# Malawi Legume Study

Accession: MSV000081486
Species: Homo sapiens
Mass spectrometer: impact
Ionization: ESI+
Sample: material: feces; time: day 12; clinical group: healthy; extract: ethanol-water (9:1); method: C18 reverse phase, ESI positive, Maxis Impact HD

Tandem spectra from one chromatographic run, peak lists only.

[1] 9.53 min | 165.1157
83.0615 3
107.0604 9
108.0044 4
108.0696 5
109.0274 4
123.0868 3
124.0871 100
125.0719 12
132.0724 3
136.0600 2
138.1024 3
139.0575 4
147.0931 3
148.0853 11
149.0697 3
165.1125 77

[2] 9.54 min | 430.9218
90.9765 19
140.9694 6
148.0093 8
158.9666 39
159.9749 6
167.9921 6
180.0422 6
184.8941 6
213.9307 5
217.9567 7
226.9530 100
227.9451 7
229.0128 5
231.0573 4
235.9618 8
252.8748 7
257.9911 5
259.0032 8
260.9519 5
284.1117 6
295.1114 6
295.8997 5
296.1140 7
299.0887 4
361.1160 5
363.1770 5
371.1734 5
387.0277 7
428.3149 25
429.2272 9
429.2891 36

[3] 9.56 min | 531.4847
80.9515 4
90.9786 17
117.0858 4
158.9643 15
182.0921 4
184.8904 7
188.9800 5
195.9694 8
198.9576 4
205.1020 4
209.9165 10
213.9784 4
218.9239 5
226.9495 45
227.9572 8
235.9554 6
265.7057 13
294.9437 5
295.1427 6
295.8710 4
298.9691 6
325.9893 6
333.9965 4
337.1092 7
338.1090 5
368.9550 7
385.1682 6
416.1853 5
436.9411 6
472.4816 4
477.2324 6
485.3121 4
528.4302 8
529.3660 9
529.4542 4
531.4889 100

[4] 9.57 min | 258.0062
90.9780 100
104.0089 9
105.0055 9
120.9885 12
134.0801 9
148.0075 11
155.9667 6
176.1133 8
188.0965 8
190.0235 9
191.0231 27
200.1087 6
202.1397 7
213.0090 7
228.9213 8
241.2685 7

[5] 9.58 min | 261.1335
82.0172 3
90.9766 11
105.0009 7
125.0340 5
126.0292 11
148.0081 6
158.9682 7
161.0965 3
175.1065 6
178.1335 6
190.1198 5
199.9886 5
220.1410 3
220.1718 3
232.1067 4
259.2824 4
261.1320 100

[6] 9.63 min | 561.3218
90.9759 19
107.0475 4
158.9682 8
168.0318 5
175.0355 5
183.0658 4
190.1170 5
193.0858 4
214.9788 5
223.8760 4
226.9541 13
230.9890 4
235.9633 4
256.0439 5
280.2644 5
282.2799 8
289.0640 4
298.0067 4
323.9872 6
326.0063 4
337.1035 5
353.0431 4
360.2175 5
365.2084 5
425.9767 4
432.9446 4
437.9927 4
515.3550 5
517.1691 4
543.4689 6
558.3671 6
559.2743 4
559.3810 63
559.5190 100
559.8217 4
561.3212 61

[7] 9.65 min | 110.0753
97.0131 13
99.5146 13
108.5216 35
110.0718 100

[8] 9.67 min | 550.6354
89.0596 5
96.9177 4
101.0597 4
158.9669 6
172.9764 5
190.9989 4
211.0209 3
216.9205 5
226.9455 4
256.8003 4
275.1675 6
281.0651 5
294.9453 5
295.8735 5
298.3509 4
316.1983 4
318.2082 5
329.2054 5
337.1026 4
338.0022 4
347.1427 4
371.1339 5
391.1764 4
414.9806 3
415.0248 6
415.9026 4
416.1909 3
417.2791 5
484.9587 5
484.9966 4
504.9127 6
521.7255 8
547.3433 3
547.3724 4
547.8700 4
550.6315 100

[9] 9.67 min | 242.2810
90.9770 7
107.9641 16
154.1255 8
162.9076 5
173.1066 4
173.9977 9
186.2188 6
195.9649 6
202.1162 5
213.9789 9
226.1824 4
232.1556 4
242.2826 100

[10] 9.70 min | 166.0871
81.0401 4
83.0586 2
84.0462 9
85.0382 2
103.0255 4
107.0621 4
108.0546 2
122.0926 2
123.0901 4
124.0570 3
124.0870 100
125.0860 23
136.0713 3
137.1144 3
148.0867 6
149.0836 3
149.1067 5
150.0849 2
150.1017 2

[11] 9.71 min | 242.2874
79.9049 11
90.9781 10
97.0775 8
107.9641 6
123.0821 7
124.0442 7
125.0327 11
125.0823 6
173.0055 9
173.9931 11
175.9540 8
181.0758 9
195.9713 12
198.9492 8
202.1086 6
239.0311 10
242.2847 100

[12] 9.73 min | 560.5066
90.9757 11
101.0668 6
117.0944 6
123.0423 7
125.0942 7
133.9871 9
158.9609 14
191.0186 10
203.1272 6
210.8831 8
214.9576 7
216.0963 9
226.9476 13
229.9989 7
233.0265 6
236.9680 6
250.0729 11
263.1670 10
304.2614 8
310.3091 9
313.8941 10
315.9457 6
337.9016 8
350.1150 8
354.8940 6
354.9774 14
380.9072 7
414.3480 8
426.0049 14
471.9854 8
473.2927 7
485.2690 7
515.3146 14
516.3517 7
536.8920 6
560.5134 100

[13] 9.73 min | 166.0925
80.0523 3
83.0616 6
84.0438 2
111.0905 2
122.9427 3
123.0772 3
124.0872 100
125.0706 8
125.0899 9
126.0694 2
137.0987 2
148.0888 4
150.1054 1

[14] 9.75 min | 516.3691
85.1017 15
123.0837 19
142.0404 16
158.9559 20
164.1017 22
170.0314 30
179.0660 20
189.1703 20
195.9693 21
200.9554 16
212.0381 18
212.9707 20
215.1334 26
216.9183 19
226.9494 33
235.0967 24
239.1275 17
253.9356 25
254.9509 17
263.9491 44
264.2655 100
270.9769 16
272.9483 23
290.2549 16
295.1433 20
324.1473 19
343.1819 18
383.1728 20
428.3095 20
445.2070 19
445.2337 25
452.1455 20
469.3186 25
470.3167 18
491.0059 24
514.3520 23

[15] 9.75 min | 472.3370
90.9775 22
101.0743 17
156.1376 15
158.9656 17
165.0513 13
173.9856 12
182.9649 16
187.0184 17
191.0181 18
195.9681 13
208.8848 19
221.0844 13
237.1430 14
243.9227 15
245.0752 23
253.1373 17
256.0040 27
259.0023 20
263.9520 15
268.9586 12
295.8876 15
307.1713 15
337.1114 55
340.1556 21
341.9010 18
342.3424 15
346.2405 20
349.2013 17
370.9525 14
399.2570 19
404.9208 25
428.9808 11
443.3227 16
468.0160 17
469.1868 17
472.3328 100

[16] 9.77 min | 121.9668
82.0666 8
121.9668 100

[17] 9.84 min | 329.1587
90.9754 32
91.0578 4
93.0620 3
109.0646 3
118.9598 3
123.0687 3
138.0674 3
148.0066 3
158.9643 7
159.9740 4
166.1012 3
172.9936 4
176.0805 3
183.0970 4
190.9112 3
194.0662 3
197.0773 6
197.1168 4
198.0877 3
205.0232 3
207.0898 3
207.1243 13
209.0370 3
233.1255 3
237.1395 4
259.0842 4
261.0723 5
263.9610 5
275.1602 2
283.1451 6
286.9892 3
325.2979 3
327.2133 5
327.3394 6
327.3928 3
329.1562 100

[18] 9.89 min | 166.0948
83.0527 1
84.0412 3
85.0382 1
108.0627 1
121.0740 1
123.0955 5
124.0866 100
125.0567 2
125.0807 7
125.8930 1
125.9278 1
148.0895 3
151.0124 2
166.0974 83

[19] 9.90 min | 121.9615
79.0545 90
83.0613 83
107.0614 100

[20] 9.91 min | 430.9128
90.9750 42
91.9790 7
101.0901 10
147.0084 7
158.9365 14
158.9610 16
186.8586 10
199.0359 10
213.9308 10
214.9642 8
216.9897 8
226.9508 100
235.1293 9
243.1087 11
263.0673 12
270.9011 7
281.9026 8
295.9005 10
297.1341 11
297.9101 8
298.9749 8
299.0846 10
301.1495 8
308.1368 9
315.9558 10
320.0538 8
359.1960 7
375.0573 10
415.2411 18
428.2346 9
428.3091 25
428.3795 8
429.1813 16
429.2474 11
429.2791 42
429.3694 10

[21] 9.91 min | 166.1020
80.9494 2
83.0584 2
85.0445 2
107.0631 2
110.0767 2
123.0658 2
124.0874 84
125.0761 7
148.0899 5
149.0772 1
166.0983 100

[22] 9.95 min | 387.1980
82.9459 10
87.9775 4
99.0411 6
104.0092 4
125.0570 5
137.0606 10
151.0107 4
152.0195 5
153.1516 7
168.0421 9
169.0339 10
184.8885 8
199.8647 5
200.1139 6
216.0003 6
216.9278 5
226.9939 4
233.0695 4
238.1174 5
249.1082 4
253.1337 4
255.1176 4
256.1140 6
267.9989 5
271.2350 5
300.9895 4
316.9736 5
318.9180 6
336.9961 4
341.1928 17
384.9679 4
385.1210 5
385.2189 6
385.2536 40
385.2875 7
387.2007 100

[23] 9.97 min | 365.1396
90.9770 37
123.0378 5
158.9651 27
159.9564 4
160.0327 3
170.0336 4
223.0965 3
226.9520 35
227.9562 2
232.0872 3
241.0049 3
243.0975 3
252.8763 6
259.7381 3
305.1376 3
307.1499 5
309.1364 3
320.0916 2
321.9132 3
323.0037 5
327.0429 3
365.1395 100

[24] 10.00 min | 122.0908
83.0618 52
108.0044 100

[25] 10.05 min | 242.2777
87.9774 82
90.9529 27
90.9768 89
106.9445 38
107.9698 71
126.0309 52
158.9575 30
174.9904 29
175.0084 30
195.9694 92
200.0963 60
213.1127 62
213.9764 100

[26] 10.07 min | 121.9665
120.0819 7
121.9657 100

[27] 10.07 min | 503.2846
92.9823 7
101.0732 11
123.0364 6
152.9600 10
165.0845 10
168.0385 9
169.9888 6
190.0153 8
226.9532 15
231.0599 7
233.0206 11
254.8474 7
255.1219 7
271.0143 8
291.1257 11
323.6663 8
332.1827 6
337.0933 7
337.1266 9
362.9492 6
365.1171 6
367.1708 8
369.0032 6
376.9797 7
377.1535 6
391.2390 7
417.2495 13
443.0000 6
445.3595 6
457.1437 6
457.2823 17
458.2642 6
500.8657 6
501.3066 19
501.3733 15
503.2795 100

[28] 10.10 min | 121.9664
82.0654 10
121.9661 100

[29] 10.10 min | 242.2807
85.1012 8
90.9762 31
107.9645 18
125.0744 8
152.9587 8
158.9580 9
161.0821 7
172.9971 9
173.9833 12
195.9809 7
198.0798 6
202.0852 9
242.2845 100

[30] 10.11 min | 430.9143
90.9766 23
101.0661 6
123.0440 6
147.0129 5
156.0132 7
158.9651 30
163.1371 6
184.8943 5
199.1649 4
216.9304 8
221.1104 8
225.0108 6
226.9538 100
228.9579 7
244.1762 7
266.2923 5
294.9413 7
295.1502 5
308.1596 6
317.9500 4
345.1302 4
360.9605 4
364.0027 6
365.1320 4
370.0551 4
371.1210 5
389.1846 7
389.7023 4
394.1587 4
428.3076 21
429.1946 5
429.2820 59
429.3745 6
